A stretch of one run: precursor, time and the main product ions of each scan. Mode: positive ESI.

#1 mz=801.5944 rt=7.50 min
strong (>30%): 801.597
medium (5-30%): 283.175 177.112 221.144 299.293 117.092 89.044 97.103 267.180 544.156 265.167 327.204 133.083 529.305 211.242 89.063 217.135 249.166 323.155 461.377 591.356 755.421

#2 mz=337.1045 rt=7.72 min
strong (>30%): 337.104
medium (5-30%): 247.209 176.953 185.008 168.862 335.354
weak (<5%): 221.165

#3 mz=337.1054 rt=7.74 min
strong (>30%): 337.106
medium (5-30%): 335.185 335.226 278.168 282.285 317.247 250.977

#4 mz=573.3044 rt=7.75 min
strong (>30%): 573.305
medium (5-30%): 570.401 99.035 111.046 297.278 300.795 420.311 453.209 469.368 493.376 142.129 151.110 283.156 453.354 539.396 191.178 313.283 321.203 496.374 227.131 233.101 269.158

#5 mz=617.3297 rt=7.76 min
strong (>30%): 617.331
medium (5-30%): 497.381 337.105 513.379 498.377 318.173 585.217 499.396 204.148 267.026 255.229 327.137 615.339 237.073 243.186 263.167
weak (<5%): 111.075 191.123 375.268 452.323 131.116 187.035

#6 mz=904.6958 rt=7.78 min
strong (>30%): 904.692
medium (5-30%): 174.157 115.114 173.154 113.133 573.310 289.237 231.202 902.638 668.477 734.474 169.188 307.246 175.116 231.174 533.244 619.783 101.103 149.097 205.085 251.189 175.137

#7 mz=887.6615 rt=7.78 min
strong (>30%): 173.155 231.195 115.110 289.236
medium (5-30%): 174.161 407.299 465.346 405.327 249.207 175.135 189.154 574.311 224.104 367.279 883.484 887.672 381.283 117.097 250.199 293.073 882.613 101.097

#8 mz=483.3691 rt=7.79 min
strong (>30%): 483.369
medium (5-30%): 481.369 227.127 480.551 189.115 383.348 385.341 195.077 481.548 195.122 391.164 457.326 271.132 171.089 480.425 190.127 216.054 400.172 445.282 89.058 480.517 239.236

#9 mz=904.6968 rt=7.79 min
strong (>30%): 904.689 173.156
medium (5-30%): 291.225 400.419 792.533 115.110 471.363 507.371 901.499 437.258 529.282 617.355 119.100 273.225 523.352 619.455 816.880 117.085 259.924 287.117 887.666 503.279

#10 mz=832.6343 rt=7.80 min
strong (>30%): 832.632 133.086 735.522 177.113 184.069 736.535
medium (5-30%): 110.032 113.137 829.578 221.251 283.173 768.488 361.038 753.151 335.182 461.287 479.278 634.404 111.108 155.179 296.228 598.321

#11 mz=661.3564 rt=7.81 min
strong (>30%): 661.355
medium (5-30%): 541.405 659.854
weak (<5%): 621.355 175.133 369.227 389.225 81.036 117.091 543.415 583.397 324.143 234.153 281.135 133.086 321.171 502.355 309.115 622.442 624.436 265.099 175.095

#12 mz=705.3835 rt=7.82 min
strong (>30%): 705.380
medium (5-30%): 585.433 586.441 605.445
weak (<5%): 604.459 703.516 131.089 373.179 703.847 235.136 283.273 411.776 604.425 337.110 671.518 702.432 299.294 541.437 606.537 239.147 377.264 463.552

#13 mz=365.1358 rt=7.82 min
strong (>30%): 365.138 109.102
medium (5-30%): 286.989 328.872 97.104 151.093 221.165 223.136 363.217 224.895 271.240 245.187 279.036

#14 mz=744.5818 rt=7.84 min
strong (>30%): 744.584 647.472
medium (5-30%): 133.087 647.420 648.478 177.111 89.060 727.429 179.086 191.150 351.200 626.883 727.568 134.090 141.167 650.453 353.218 371.239 708.383 117.096 90.060 314.292

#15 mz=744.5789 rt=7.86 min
strong (>30%): 647.466 744.577 648.481
medium (5-30%): 627.915 649.511 239.150 161.137 133.088 651.467 480.281 715.476 101.101 647.414 131.073 484.384 292.109 173.056 432.189 610.389 263.161 288.191 215.150

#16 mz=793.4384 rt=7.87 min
strong (>30%): 793.436 673.488
medium (5-30%): 227.173 674.500 503.311 337.074 181.051 789.545 537.307 630.448 706.518 677.502 689.477 693.501 790.489 365.137 674.458 341.317 345.136 420.160 489.331 423.366

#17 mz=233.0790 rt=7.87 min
strong (>30%): 233.077
medium (5-30%): 111.054 231.125
weak (<5%): 154.131

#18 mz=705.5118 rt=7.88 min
strong (>30%): 705.513
medium (5-30%): 585.431 625.486 365.139 703.515 97.099 338.135 133.093 184.070 323.252 686.542
weak (<5%): 179.105 366.142 190.150 277.979 284.868 549.331 703.462 201.041 233.084 269.015 543.396

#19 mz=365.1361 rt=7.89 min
strong (>30%): 365.140
medium (5-30%): 151.088 119.085 209.014 175.135 363.302 349.185 363.328

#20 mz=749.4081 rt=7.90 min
strong (>30%): 749.409
medium (5-30%): 629.458 105.023 438.518 204.088 327.134 606.485 177.162 203.071 321.125 101.059 453.294 589.373 631.439 670.508 267.148 327.812 649.481 746.952 221.130 233.171 745.532

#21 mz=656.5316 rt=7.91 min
strong (>30%): 656.530 133.087 177.109
medium (5-30%): 640.507 472.199 89.062 252.213 99.079 249.142 445.281 155.192 287.810 337.115 113.061 233.180 357.329 226.265 389.246 347.724 350.257 377.165 441.275

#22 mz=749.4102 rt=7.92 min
strong (>30%): 749.413
medium (5-30%): 649.469 648.487 629.465 630.445 704.494 184.889 631.420 237.147 747.511 219.083 747.548 604.534 605.558 363.218 367.161 195.055 337.118 191.104 426.738 482.161 718.629

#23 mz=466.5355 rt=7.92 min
strong (>30%): 466.538
medium (5-30%): 292.955 337.349 386.849 260.063 464.325 464.931 115.073 267.186 433.370 449.356 231.186 426.331
weak (<5%): 463.476

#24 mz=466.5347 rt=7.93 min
strong (>30%): 466.533
medium (5-30%): 385.256 173.156 415.332 149.134 273.258 100.048 421.340 423.317 123.113 101.057 188.106 207.103 297.275 373.337 165.025 423.862 427.251 135.116 172.991 253.882 241.212

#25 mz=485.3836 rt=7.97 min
strong (>30%): 485.380
medium (5-30%): 175.136 173.152 117.091 233.174 81.029 311.213 101.093
weak (<5%): 371.237 429.276 482.362 115.111 284.780 193.140 194.149 301.717 289.240 365.334 429.348 273.254 483.385 483.535

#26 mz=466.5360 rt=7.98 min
strong (>30%): 466.531
medium (5-30%): 97.067 176.153 450.283 464.392 391.353 382.355 451.384 187.143 227.166 193.123 425.153 443.283 195.141 133.084 192.985 279.225 270.211 464.520 421.294 396.265 398.862

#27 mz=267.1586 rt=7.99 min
strong (>30%): 267.155
medium (5-30%): 251.257 98.963 249.148 241.047 187.107
weak (<5%): 238.131

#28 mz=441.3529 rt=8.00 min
strong (>30%): 441.356
medium (5-30%): 237.227 183.945 229.046 164.151 238.184 423.320 439.279 432.950 432.353 399.017
weak (<5%): 155.072 185.013 191.109 422.710 425.244 438.491 438.524 239.051 439.508 388.796

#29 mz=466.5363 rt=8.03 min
strong (>30%): 466.531
medium (5-30%): 298.061 418.231 329.157 210.123 283.263 453.348 173.166 225.044 267.149 424.272 441.394 187.032 323.323 422.714 463.728 279.139 344.895 212.236 269.099
weak (<5%): 215.068 463.565

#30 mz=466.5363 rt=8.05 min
strong (>30%): 466.536
medium (5-30%): 371.328 310.315 451.363 464.411 295.017 317.126 237.113 138.126 311.260 446.411 217.194 447.395 214.161 428.381 447.298 180.138 237.979 242.290

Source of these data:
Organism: Homo sapiens
Acquired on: maXis
Study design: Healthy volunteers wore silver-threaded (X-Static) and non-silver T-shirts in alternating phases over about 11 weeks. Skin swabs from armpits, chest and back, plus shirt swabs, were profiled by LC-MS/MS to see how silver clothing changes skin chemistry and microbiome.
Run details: clinical group: healthy; time: Week 11; method: reverse phase C18, positive ESI, Maxis Impact II; material: skin swab, upper back
Project: Lululemon clothes study
Tags: clothes, beauty
Accession: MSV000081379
